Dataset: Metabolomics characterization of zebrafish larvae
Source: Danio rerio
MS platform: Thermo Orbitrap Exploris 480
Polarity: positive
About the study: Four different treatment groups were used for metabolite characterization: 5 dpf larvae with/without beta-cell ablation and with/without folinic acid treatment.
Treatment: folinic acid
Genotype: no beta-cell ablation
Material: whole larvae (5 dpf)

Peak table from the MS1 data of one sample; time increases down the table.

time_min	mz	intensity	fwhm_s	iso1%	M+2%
2.31	97.947	3.4e5	3	-	-
2.31	239.082	3.3e5	5	-	-
2.31	269.175	3.3e5	6	-	-
2.31	291.195	3.0e5	9	-	-
2.31	582.599	2.9e5	11	-	-
2.31	432.236	2.6e5	6	-	-
2.31	249.185	2.5e5	8	-	-
2.31	334.053	2.3e5	7	-	-
2.31	759.629	2.3e5	11	-	-
2.31	235.169	2.2e5	11	-	-
2.31	251.201	2.2e5	15	-	-
2.31	169.086	2.2e5	18	-	-
2.31	195.138	2.2e5	18	-	-
2.31	237.149	2.2e5	14	-	-
2.31	715.371	2.1e5	5	56	-
2.31	237.185	2.1e5	11	-	-
2.31	165.078	2.0e5	5	-	-
2.31	317.211	1.9e5	9	-	-
2.31	321.243	1.7e5	11	-	-
2.31	357.049	1.7e5	5	-	-
2.31	773.645	1.6e5	14	-	-
2.31	316.248	1.6e5	7	-	-
2.31	223.169	1.5e5	11	-	-
2.31	270.170	1.5e5	7	-	-
2.31	286.201	1.5e5	11	-	-
2.31	279.159	1.5e5	18	-	-
2.31	149.023	1.5e5	12	-	-
2.31	297.206	1.4e5	11	-	-
2.31	346.187	1.4e5	14	-	-
2.31	355.129	1.4e5	5	-	-
2.31	283.227	1.4e5	9	-	-
2.31	294.137	1.4e5	7	-	-
2.31	315.080	1.3e5	6	-	-
2.31	221.190	1.3e5	9	-	-
2.31	324.184	1.3e5	17	-	-
2.31	623.504	1.3e5	9	-	-
2.31	317.026	1.3e5	4	-	-
2.31	298.201	1.3e5	6	-	-
2.31	201.033	1.2e5	4	-	-
2.31	258.206	1.2e5	13	-	-
2.31	366.300	1.2e5	5	-	-
2.31	178.035	1.1e5	5	-	-
2.31	163.075	1.1e5	13	-	-
2.31	161.096	1.1e5	12	-	-
2.31	308.207	1.1e5	5	-	-
2.31	330.181	1.1e5	3	-	-
2.31	265.216	1.1e5	10	-	-
2.31	344.207	1.1e5	10	-	-
2.31	341.196	1.1e5	10	-	-
2.31	321.206	1.1e5	9	-	-
2.31	291.126	1.0e5	3	-	-
2.31	307.227	9.1e4	10	-	-
2.31	297.123	8.9e4	5	-	-
2.31	659.308	8.6e4	5	-	-
2.31	191.107	8.6e4	12	-	-
2.31	205.122	8.5e4	9	-	-
2.31	367.249	7.8e4	4	-	-
2.33	294.243	6.7e5	9	19	-
2.33	256.227	5.3e5	7	-	-
2.33	270.243	4.8e5	7	23	-
2.33	187.126	2.5e5	7	-	-
2.33	300.180	2.2e5	8	-	-
2.33	432.253	2.2e5	6	-	-
2.33	331.131	1.9e5	6	-	-
2.33	244.155	1.8e5	12	-	-
2.33	368.316	1.5e5	11	-	-
2.33	265.143	1.3e5	15	-	-
2.33	351.216	1.1e5	11	-	-
2.33	307.248	9.2e4	5	-	-
2.33	374.217	7.7e4	13	-	-
2.34	279.232	6.5e5	8	22	-
2.34	294.227	6.2e5	6	-	-
2.34	255.159	4.7e5	7	-	-
2.34	271.101	4.3e5	5	-	-
2.34	426.306	4.2e5	6	31	-
2.34	852.518	3.9e5	5	52	-
2.34	738.507	3.8e5	14	46	-
2.34	272.186	3.4e5	6	-	-
2.34	277.201	3.2e5	6	-	-
2.34	332.235	2.6e5	7	-	-
2.34	97.834	2.3e5	7	-	-
2.34	804.680	2.1e5	12	-	-
2.34	310.238	1.8e5	8	-	-
2.34	695.504	1.6e5	8	-	-
2.34	327.135	1.4e5	8	-	-
2.34	581.595	1.4e5	8	-	-
2.34	332.279	1.2e5	7	-	-
2.34	330.191	1.2e5	13	-	-
2.34	316.111	1.2e5	6	-	-
2.34	109.101	1.2e5	5	-	-
2.34	418.235	1.1e5	7	-	-
2.34	292.227	1.0e5	8	-	-
2.35	368.265	7.1e5	5	17	-
2.35	211.169	6.3e5	7	-	-
2.35	193.159	5.5e5	7	14	-
2.35	242.212	5.1e5	6	-	-
2.35	97.947	4.3e5	5	-	-
2.35	774.649	4.0e5	11	-	-
2.35	173.154	3.9e5	7	-	-
2.35	175.148	3.8e5	7	-	-
